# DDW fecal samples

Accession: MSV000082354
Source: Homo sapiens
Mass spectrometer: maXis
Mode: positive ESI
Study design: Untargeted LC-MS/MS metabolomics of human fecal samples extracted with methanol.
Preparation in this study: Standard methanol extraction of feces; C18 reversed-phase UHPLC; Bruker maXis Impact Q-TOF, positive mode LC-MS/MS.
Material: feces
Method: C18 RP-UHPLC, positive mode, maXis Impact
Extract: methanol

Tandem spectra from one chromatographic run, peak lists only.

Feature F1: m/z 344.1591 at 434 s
     Ion m/z           RA
=========================
    105.0337          999
    106.0369           93
    163.0756          828
    164.0793          104

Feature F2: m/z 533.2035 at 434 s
     Ion m/z           RA
=========================
    105.0339          645
    149.0609           89
    163.0757          847
    164.0777          121
    197.0118           87
    215.0240          130
    301.1109          288
    319.0502           89
    362.1286          708
    363.1358          105
    381.1022          185
    399.1138          569
    400.1161          128
    503.1406          999
    504.1446          344
    505.1464           89
    521.1497          203
    522.1539          105

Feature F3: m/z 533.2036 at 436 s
     Ion m/z           RA
=========================
    105.0335          841
    163.0762          862
    164.0789          123
    179.0022           98
    197.0132          107
    215.0230          134
    301.1107          346
    319.0498          176
    362.1292          768
    363.1319           91
    381.1038          212
    399.1130          646
    400.1171          168
    503.1405          999
    504.1427          300
    505.1477           70
    521.1505          418
    522.1559          145

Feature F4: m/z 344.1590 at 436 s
     Ion m/z           RA
=========================
    105.0337          999
    106.0374           91
    163.0758          928
    164.0788          115

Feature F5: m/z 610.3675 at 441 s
     Ion m/z           RA
=========================
    133.0862           82
    177.1169           43
    251.0794           41
    321.2498           69
    451.2308           66
    495.2541           46
    593.3417           40
    607.3380           61
    608.0192          344
    608.3541          252
    608.6848          135
    610.3622          999

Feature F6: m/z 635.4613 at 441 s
     Ion m/z           RA
=========================
     89.0601           25
    133.0842           25
    319.1975          202
    320.1958           42
    321.2503           36
    335.1269           57
    337.1093          156
    337.2072          999
    338.1148           33
    338.2095          184
    339.1552           35
    339.2082           30
    355.2165          273
    356.2240           60
    365.1393           95
    366.1417           29
    373.2279           55
    633.4280           65

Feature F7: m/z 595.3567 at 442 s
     Ion m/z           RA
=========================
    121.0634           39
    133.0858           85
    147.0723           38
    247.2056           34
    262.1220           36
    286.1458           75
    291.2336           31
    301.1404           32
    337.2056           30
    363.1802           40
    407.2074           48
    495.2602           29
    593.3452          168
    593.6799          244
    595.3525          999

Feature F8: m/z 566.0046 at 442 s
     Ion m/z           RA
=========================
     73.0290           43
    121.0662           35
    133.0878           61
    147.0774           39
    165.0881           78
    166.0934           41
    177.1129           49
    243.1192           32
    247.2072           82
    291.2341           33
    337.2048           39
    407.2163           39
    451.2335           51
    463.2509           32
    563.4109           71
    563.9937          400
    564.3342          333
    565.9996          999

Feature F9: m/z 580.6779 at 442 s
     Ion m/z           RA
=========================
    124.0813           41
    133.0864           51
    144.0747           44
    207.0526           29
    233.0751           41
    247.2065           64
    277.1008           32
    301.1441           41
    319.1956           49
    337.2048          216
    355.2167           55
    407.2093           53
    451.2323           30
    452.2416           32
    578.3641           42
    578.6711          297
    579.0065          302
    580.6758          999

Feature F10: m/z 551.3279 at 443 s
     Ion m/z           RA
=========================
     80.0555           44
    121.0646           69
    133.0852           78
    177.1128           93
    247.2025           45
    248.2139           45
    291.2295           45
    363.1809           38
    407.2070           40
    451.2356          108
    495.2623           69
    539.2881           46
    549.3175          642
    549.6536          435
    551.3265          999

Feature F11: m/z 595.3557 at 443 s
     Ion m/z           RA
=========================
     89.0607           42
    121.0628           43
    133.0855          113
    286.1443           64
    301.1423           98
    319.1975           58
    335.1762           64
    337.2052          122
    353.1829           65
    527.3005           42
    592.3495           45
    593.3483          157
    593.6832          131
    595.3546          999

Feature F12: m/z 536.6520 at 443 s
     Ion m/z           RA
=========================
    121.0643          141
    133.0863          198
    144.0783           85
    177.1077           78
    247.2031           85
    251.0808          103
    255.1074           89
    275.1558          242
    291.1265          391
    309.1373          156
    337.2076          423
    338.2082           92
    355.2192          124
    473.2879          117
    534.3495           91
    534.6445          999
    534.9755          531
    536.6498          994

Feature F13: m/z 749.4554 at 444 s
     Ion m/z           RA
=========================
     89.0628           16
    102.0681           12
    121.0666           11
    133.0864           46
    166.0913           17
    221.1378           10
    247.2076           26
    291.2344           29
    353.1847           11
    355.2208           18
    359.3001           53
    371.1643           29
    451.2314           14
    495.2605           12
    746.4403           34
    746.9495           26
    747.4454           26
    749.4528          999

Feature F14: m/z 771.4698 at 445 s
     Ion m/z           RA
=========================
    133.0863           49
    165.0914           15
    247.2061           30
    291.2339           34
    337.2076           23
    353.1754           22
    375.2549           54
    399.2904           24
    423.1958           16
    768.4570           32
    768.9557           45
    769.4639           28
    771.4665          999

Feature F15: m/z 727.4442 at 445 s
     Ion m/z           RA
=========================
     89.0607           17
    121.0650           15
    124.0838            9
    133.0858           44
    155.0993           10
    165.0908           10
    166.0909           10
    177.1136           16
    247.2067           22
    291.2330           19
    407.2087            9
    451.2340            8
    495.2567           14
    713.4025           10
    724.4282           22
    724.9279           29
    725.4423           12
    727.4395          999

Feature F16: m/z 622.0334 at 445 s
     Ion m/z           RA
=========================
    289.9448            8
    290.9293            6
    331.9552           14
    351.9633            8
    353.9616            6
    373.9658            6
    393.9731           26
    413.9790           18
    415.9739           18
    455.9916           22
    457.9885            7
    475.9956           29
    477.9927           42
    540.0098          118
    541.0131           14
    558.0215           41
    622.0334          999

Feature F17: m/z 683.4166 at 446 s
     Ion m/z           RA
=========================
     89.0605           17
    102.0692           12
    121.0645            8
    124.0799            9
    133.0860           31
    144.0766            9
    147.0808            7
    177.1151           14
    188.1037            9
    247.2069           23
    291.2336           19
    407.2045            7
    423.2070            9
    495.2545           10
    680.4047           42
    680.9057           27
    681.4083           20
    683.4133          999

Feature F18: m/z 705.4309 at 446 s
     Ion m/z           RA
=========================
     89.0628           21
    121.0661           11
    124.0811            8
    133.0870           38
    166.0913           11
    177.1143           17
    247.2087           17
    291.2336           20
    365.1387           39
    381.1382            9
    407.2112           13
    423.1939           11
    451.2338           16
    644.0150           11
    702.4156           39
    702.9215           24
    703.9227            9
    705.4265          999

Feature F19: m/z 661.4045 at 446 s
     Ion m/z           RA
=========================
     89.0622           13
    102.0685            7
    121.0679           12
    124.0793            7
    133.0861           43
    165.0912            7
    177.1135           14
    247.2074           20
    261.1143           15
    291.2339           13
    365.1354           12
    381.1326           10
    407.2060            7
    451.2312            7
    658.3873           52
    658.8945           37
    659.4017           21
    661.4009          999

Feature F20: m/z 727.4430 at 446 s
     Ion m/z           RA
=========================
     89.0597           33
    121.0638           34
    133.0874           52
    166.0903           23
    177.1133           26
    247.2040           31
    365.1392           37
    366.1405           43
    724.4279           53
    724.9349           62
    725.4425           23
    727.4409          999

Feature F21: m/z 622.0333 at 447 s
     Ion m/z           RA
=========================
    287.9490            6
    289.9455            7
    331.9549           13
    351.9633            9
    393.9722           26
    413.9806           19
    415.9754           17
    455.9904           22
    457.9853            8
    475.9963           32
    477.9927           46
    478.9947            7
    540.0105          130
    541.0146           16
    558.0198           40
    618.3745            8
    618.8755            8
    622.0333          999

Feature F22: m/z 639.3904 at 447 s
     Ion m/z           RA
=========================
     89.0612           15
    121.0632            7
    133.0869           37
    135.0802            7
    165.0923            8
    166.0896            7
    177.1142           12
    247.2081           25
    291.2323           13
    365.1411           17
    407.2056            8
    451.2445           10
    495.2723            9
    636.3732           42
    636.8801           29
    637.3811           29
    637.8836            8
    639.3864          999

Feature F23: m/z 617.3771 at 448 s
     Ion m/z           RA
=========================
    133.0860           38
    247.2074           22
    331.9553           29
    351.9631           21
    353.9570           27
    393.9744           76
    395.9671           21
    413.9819           43
    415.9761           35
    455.9916           34
    457.9862           22
    475.9956           81
    477.9913          105
    540.0100          320
    558.0220          102
    614.3682           46
    614.8690           49
    617.3735          999

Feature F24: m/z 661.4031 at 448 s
     Ion m/z           RA
=========================
    133.0871           36
    177.1173           27
    247.2101           39
    291.2319           22
    319.2274           14
    333.2804           21
    337.1091           25
    351.2484           20
    365.1375          129
    366.1340           22
    407.2062           14
    595.3560           19
    658.3913           75
    658.8915           59
    659.3799           14
    659.4398           16
    661.4009          999

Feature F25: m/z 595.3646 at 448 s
     Ion m/z           RA
=========================
     89.0616           10
    121.0649           16
    133.0862           29
    165.0930           10
    166.0888           19
    177.1117            9
    218.0973            8
    247.2080           22
    297.2447           13
    407.2074           10
    451.2264            8
    495.2614            9
    532.2909            9
    570.3379            8
    592.3547           48
    592.8571           55
    593.3584           22
    595.3608          999

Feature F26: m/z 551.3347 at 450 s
     Ion m/z           RA
=========================
    121.0646           34
    133.0879           29
    199.0916           27
    451.2343           32
    548.3251           92
    548.8282           43
    549.3212           26
    551.3348          999

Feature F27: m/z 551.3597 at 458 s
     Ion m/z           RA
=========================
    323.2593           54
    549.3398           71
    551.3605          999

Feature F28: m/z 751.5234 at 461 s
     Ion m/z           RA
=========================
    435.1824           20
    749.5145           10
    751.5237          999

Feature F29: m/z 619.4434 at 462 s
     Ion m/z           RA
=========================
    287.9494           17
    289.9437           23
    331.9576           28
    351.9614           38
    353.9588           25
    393.9725          103
    395.9678           19
    413.9802           62
    415.9742           61
    455.9897           75
    457.9886           23
    475.9965          104
    477.9931          163
    540.0095          486
    541.0115           46
    558.0205          161
    617.4254           27
    619.4443          999

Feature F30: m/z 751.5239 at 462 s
     Ion m/z           RA
=========================
    455.3239            7
    748.4426            6
    749.4443            7
    749.5012           12
    751.5233          999

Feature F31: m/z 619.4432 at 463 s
     Ion m/z           RA
=========================
    289.9463           19
    290.9324           17
    331.9557           43
    351.9612           27
    353.9591           17
    373.9658           17
    393.9725           79
    395.9714           14
    413.9786           49
    415.9739           48
    455.9900           75
    457.9841           23
    475.9964           85
    477.9925          143
    540.0098          366
    541.0139           32
    558.0191          130
    619.4438          999

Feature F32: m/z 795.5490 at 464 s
     Ion m/z           RA
=========================
    606.5642           23
    607.5573           32
    729.9402           17
    793.5331            9
    795.5496          999

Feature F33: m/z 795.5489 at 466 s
     Ion m/z           RA
=========================
    605.5546           10
    606.5560           25
    607.5596           25
    729.9399           14
    793.5167            7
    795.5509          999

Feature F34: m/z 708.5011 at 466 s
     Ion m/z           RA
=========================
    707.4966          999
    708.5013          356

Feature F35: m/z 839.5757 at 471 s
     Ion m/z           RA
=========================
    356.2858            7
    360.2781           28
    363.2920           10
    501.2643           45
    502.2628            9
    839.5767          999

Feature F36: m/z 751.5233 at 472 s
     Ion m/z           RA
=========================
    751.5228          999

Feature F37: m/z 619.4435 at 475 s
     Ion m/z           RA
=========================
    289.9433            7
    329.9581            6
    331.9549           16
    351.9594           10
    353.9592            6
    373.9677            6
    393.9727           29
    395.9700            6
    413.9775           21
    415.9754           17
    455.9914           25
    457.9859            7
    475.9957           31
    477.9911           54
    540.0084          152
    541.0136           11
    558.0197           49
    619.4434          999

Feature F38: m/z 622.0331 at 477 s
     Ion m/z           RA
=========================
    147.0449           12
    289.9439            7
    331.9568           10
    351.9619            7
    393.9734           22
    413.9792           14
    415.9760           15
    437.3467            6
    455.9883           21
    457.9883            7
    475.9975           20
    477.9933           40
    540.0092          103
    541.0109           11
    558.0201           38
    619.4440          399
    620.4468          159
    622.0329          999

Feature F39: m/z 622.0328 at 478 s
     Ion m/z           RA
=========================
    147.0448            6
    289.9419            6
    331.9557           16
    351.9612            9
    393.9716           26
    413.9794           20
    415.9751           20
    455.9901           25
    457.9854            9
    475.9962           26
    477.9921           49
    478.9910            7
    540.0090          125
    541.0120           14
    558.0182           44
    619.4437          184
    620.4462           62
    622.0328          999

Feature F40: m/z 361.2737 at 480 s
     Ion m/z           RA
=========================
     98.9751          110
    116.9850           64
    168.1161           54
    177.1228           99
    189.1192           61
    198.1293          209
    251.0809           54
    361.2745          999

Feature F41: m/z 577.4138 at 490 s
     Ion m/z           RA
=========================
    267.1691           10
    285.1732           26
    303.1856           66
    304.1873           21
    379.3382           17
    397.3481          999
    398.3517          353
    399.3553           38
    415.3595           37
    416.3731           10
    575.4167          633
    577.4203           45

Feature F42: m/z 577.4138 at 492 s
     Ion m/z           RA
=========================
    380.3414           36
    397.3481          999
    398.3512          343
    399.3552           75
    415.3569           40
    575.4154          913
    577.4177           91

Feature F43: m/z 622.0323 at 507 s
     Ion m/z           RA
=========================
    289.9439            7
    331.9557           15
    351.9620           12
    353.9576            6
    373.9666            5
    393.9725           27
    413.9765           18
    415.9749           22
    455.9893           24
    457.9876            7
    475.9962           30
    477.9907           48
    478.9892            7
    540.0085          125
    541.0118           14
    558.0200           46
    559.0189            6
    622.0320          999

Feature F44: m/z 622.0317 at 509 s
     Ion m/z           RA
=========================
    289.9442            7
    331.9545           12
    333.9501            5
    351.9608           10
    353.9565            7
    373.9651            6
    393.9724           25
    413.9803           15
    415.9731           13
    455.9893           20
    475.9960           24
    477.9905           43
    478.9880            5
    540.0087          121
    541.0114           18
    558.0196           41
    622.0319          999

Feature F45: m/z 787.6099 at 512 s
     Ion m/z           RA
=========================
     97.1003           21
    109.1024           19
    123.1188           23
    184.0744           96
    265.2544           36
    339.2940           23
    341.3065           41
    352.2850           80
    354.3031           29
    401.2678           70
    402.2687           91
    403.2778           28
    405.3003          448
    406.3034          140
    603.5396           28
    605.5541          999
    606.5578          277
    607.5605           45

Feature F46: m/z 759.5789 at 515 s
     Ion m/z           RA
=========================
    184.0732           36
    376.3214          113
    377.2675           77
    377.3040           70
    378.2707           21
    378.3089           20
    379.2840          220
    380.2833           67
    403.2838          999
    404.2883          247
    405.2891           26

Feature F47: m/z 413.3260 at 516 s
     Ion m/z           RA
=========================
    109.1030           75
    133.1042           33
    137.1333           38
    147.1137           72
    159.1138           35
    161.1311           60
    172.0610          110
    173.1309           34
    175.1528           35
    189.1666           48
    395.3666           39
    413.3257          999

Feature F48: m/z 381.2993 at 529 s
     Ion m/z           RA
=========================
     81.0700           57
     95.0488          388
    107.0483           86
    107.0845           45
    113.0600          999
    121.0998           46
    131.0876           70
    133.1034           69
    135.1198           57
    163.1101           60
    221.1964           59
    239.2038           75
    247.2427           49
    285.2669           49
    303.2699           90
    321.2811           97
    381.3015          306

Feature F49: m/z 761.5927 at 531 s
     Ion m/z           RA
=========================
    184.0733          215
    337.2352           63
    337.2691           57
    381.2997          124
    401.3033          129
    402.3045           56
    403.2830          999
    404.2875          318
    405.2956           60
    464.2860           37
    619.6061           31
    758.5010           32
    759.4814           96

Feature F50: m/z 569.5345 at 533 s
     Ion m/z           RA
=========================
     95.0173           38
    117.0386           80
    117.0742           56
    131.0883           69
    147.0838           32
    184.1660           34
    313.2918           40
    317.2504           67
    331.3015           54
    566.5635           32
    567.3995           45
    569.5339          999

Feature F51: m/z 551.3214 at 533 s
     Ion m/z           RA
=========================
    258.1510           28
    276.1621           23
    322.1730           23
    331.2183           28
    332.2182           14
    378.2235           15
    421.1801           23
    449.2505          125
    450.2548           40
    451.2614           91
    452.2716           15
    477.2518          100
    478.2491           34
    495.2552           56
    496.2611           14
    549.3027           23
    549.3530           27
    551.3207          999

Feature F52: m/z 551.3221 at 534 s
     Ion m/z           RA
=========================
    217.1200           38
    223.0640           33
    258.1464           31
    276.1632           54
    313.2016           26
    331.2181           65
    449.2532          144
    450.2548           51
    451.2638           82
    477.2504           72
    478.2557           52
    495.2571           83
    551.3207          999

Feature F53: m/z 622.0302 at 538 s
     Ion m/z           RA
=========================
    289.9446            7
    331.9537           12
    351.9603           10
    393.9717           24
    413.9779           15
    415.9737           16
    455.9890           22
    457.9850            7
    475.9938           27
    477.9897           44
    478.9875            7
    540.0067          118
    541.0090           16
    558.0175           42
    622.0302          999

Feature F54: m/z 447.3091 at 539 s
     Ion m/z           RA
=========================
    119.0864           27
    159.1177           29
    165.0889          110
    166.0936           28
    387.2896           78
    447.3086          999

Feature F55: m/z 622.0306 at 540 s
     Ion m/z           RA
=========================
    289.9430            8
    329.9581            5
    331.9539           14
    333.9497            6
    351.9608            8
    353.9570            6
    393.9718           27
    413.9777           16
    415.9734           19
    455.9868           23
    457.9857            8
    475.9940           28
    477.9911           45
    478.9930            6
    540.0071          126
    541.0099           16
    558.0178           42
    622.0302          999

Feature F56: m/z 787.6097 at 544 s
     Ion m/z           RA
=========================
    184.0725           21
    265.2536           10
    339.2897           11
    352.2842           10
    403.2868           12
    405.2984          999
    406.3026          254
    407.3058           44
    605.5524          195
    606.5560           52

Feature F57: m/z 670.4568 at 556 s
     Ion m/z           RA
=========================
    407.2074           67
    507.4191           38
    667.4506           34
    667.5151           66
    668.4565           34
    670.4576          999

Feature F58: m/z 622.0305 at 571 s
     Ion m/z           RA
=========================
    287.9481            6
    289.9450            7
    291.9378            6
    331.9525           12
    351.9593           11
    353.9574            6
    393.9710           29
    413.9779           20
    415.9719           16
    455.9875           24
    457.9843            8
    475.9951           27
    477.9911           44
    478.9890            6
    540.0067          125
    541.0087           15
    558.0189           39
    622.0303          999

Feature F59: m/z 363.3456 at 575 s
     Ion m/z           RA
=========================
     81.0341          192
     81.0698          141
     95.0866          252
     97.1005          146
    109.1019          290
    121.0632          141
    154.1205          388
    363.3458          999

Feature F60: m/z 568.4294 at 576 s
     Ion m/z           RA
=========================
    119.0859          496
    131.0849          330
    133.1009          559
    143.0847          325
    145.1000          999
    147.1161          331
    157.1017          563
    159.1169          542
    171.1175          478
    173.1319          453
    175.1485          379
    183.1167          391
    185.1322          358
    197.1326          447
    209.1328          399
    211.1470          342
    338.2613          412
    568.4309          391

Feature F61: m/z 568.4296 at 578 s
     Ion m/z           RA
=========================
    105.0703          284
    119.0854          460
    121.1022          299
    133.1008          472
    143.0863          342
    145.1010          999
    147.1162          391
    157.1006          644
    159.1169          528
    171.1171          449
    173.1331          363
    175.1486          436
    183.1145          335
    185.1334          329
    197.1322          445
    209.1322          329
    476.3658          392
    568.4286          311

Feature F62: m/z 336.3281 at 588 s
     Ion m/z           RA
=========================
     95.0864           66
    109.1032           51
    284.2940          104
    336.3271          999

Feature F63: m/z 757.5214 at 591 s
     Ion m/z           RA
=========================
    184.0708           60
    429.3759           37
    754.5558           41
    755.5730           55
    757.5198          999

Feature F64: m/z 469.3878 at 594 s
     Ion m/z           RA
=========================
    469.3879          999
    469.4533           46

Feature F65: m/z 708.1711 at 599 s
     Ion m/z           RA
=========================
    223.0666           23
    225.0462           16
    356.0755           27
    357.0702           19
    358.0681           30
    372.1032           15
    705.4914           30
    705.5472           26
    706.4799           16
    708.1711          999

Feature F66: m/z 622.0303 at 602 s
     Ion m/z           RA
=========================
    287.9476            5
    289.9442            8
    329.9576            5
    331.9530           13
    351.9599           11
    353.9568            7
    393.9715           29
    413.9769           22
    415.9723           19
    455.9874           24
    457.9845            7
    475.9951           26
    477.9891           47
    478.9893            6
    540.0068          118
    541.0074           16
    558.0177           45
    622.0302          999

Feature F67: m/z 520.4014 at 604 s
     Ion m/z           RA
=========================
    149.0974          153
    163.1122           46
    181.1227           32
    190.1226           56
    191.1067          167
    192.1078           32
    208.1323           35
    209.1180           79
    232.1323           61
    250.1435          999
    251.1472          134
    278.1378          207
    279.1470           44
    296.1493          181
    297.1510           60
    408.2756          134
    481.3717           36
    520.4011          384

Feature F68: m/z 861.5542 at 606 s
     Ion m/z           RA
=========================
    163.1129          135
    415.1766          898
    416.1804          293
    471.2378          999
    472.2427          227
    473.2475           81
    527.3016          936
    528.3047          303
    529.3085           84
    563.2313          198
    581.2405          238
    582.2411           93
    619.2889          123
    637.3038           75
    675.3572           96
    731.4188          129
    732.4208          106
    861.5552           76

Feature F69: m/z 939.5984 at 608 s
     Ion m/z           RA
=========================
    519.4007           36
    939.5982          999

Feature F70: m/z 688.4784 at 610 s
     Ion m/z           RA
=========================
    290.1390           45
    308.1498          126
    508.5090          104
    509.5141           62
    514.3116           33
    516.3338           74
    526.5233           43
    576.3521           92
    577.3572           34
    628.4586          189
    629.4557           78
    685.4902           45
    686.4706          106
    688.4776          999

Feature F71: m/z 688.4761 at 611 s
     Ion m/z           RA
=========================
    262.1481           61
    270.2806           38
    308.1511           48
    508.5139          126
    526.5240           45
    628.4550           48
    629.4637           47
    685.4980           66
    686.4575          201
    688.4777          999

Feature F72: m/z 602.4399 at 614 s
     Ion m/z           RA
=========================
    124.0873           71
    125.0807           92
    157.1020           36
    177.0839           42
    315.1581           45
    321.1634           47
    378.2001           40
    490.3188          190
    491.3199           45
    600.4266           81
    602.4417          999

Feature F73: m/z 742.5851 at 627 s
     Ion m/z           RA
=========================
    149.0441          240
    167.0562          442
    225.0425          298
    239.0943          320
    262.2529          773
    263.2545          135
    281.0504          155
    299.0614          999
    300.0626          318
    344.9755          239
    355.0708          189
    359.0279          653
    360.0287          145
    361.0274          143
    415.0360          239
    416.0368          114
    429.0888          119
    544.5076          145

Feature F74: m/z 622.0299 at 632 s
     Ion m/z           RA
=========================
    289.9432            8
    291.9398            6
    331.9552           15
    351.9609           10
    393.9718           26
    395.9673            5
    413.9771           18
    415.9726           18
    455.9884           19
    457.9841            9
    475.9935           26
    477.9899           52
    478.9910            6
    540.0062          119
    541.0098           15
    558.0172           44
    559.0147            6
    622.0297          999
